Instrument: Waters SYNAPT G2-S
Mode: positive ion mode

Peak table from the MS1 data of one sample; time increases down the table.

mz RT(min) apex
105.033 0.29 1.8e2
113.939 0.29 7.8e1
111.968 0.42 2.3e2
109.076 0.69 2.4e3
126.103 0.69 1.9e3
332.094 0.75 1.6e3
138.066 0.83 2.5e3
453.122 0.83 2.2e3
148.060 0.83 2.2e3
168.112 0.83 2.0e3
152.070 0.83 1.9e3
123.055 0.83 1.9e3
110.071 0.83 1.6e3
129.102 0.83 1.4e3
197.090 0.83 1.3e3
198.087 0.83 1.3e3
186.076 0.83 1.1e3
226.067 0.89 1.7e3
274.091 0.89 7.5e2
250.091 0.89 5.2e2
444.988 0.95 2.1e3
261.987 0.95 7.8e2
256.118 0.95 5.6e2
313.062 1.03 2.2e3
349.137 1.03 1.6e3
173.960 1.03 1.5e3
186.990 1.03 1.2e3
145.966 1.03 1.0e3
230.080 1.03 1.0e3
223.936 1.03 8.4e2
124.992 1.03 8.2e2
131.950 1.03 6.3e2
101.976 1.03 6.2e2
140.986 1.03 5.9e2
155.950 1.03 5.4e2
174.997 1.03 3.1e2
230.011 1.09 2.4e3
197.005 1.09 2.0e3
157.013 1.09 1.8e3
353.083 1.09 1.1e3
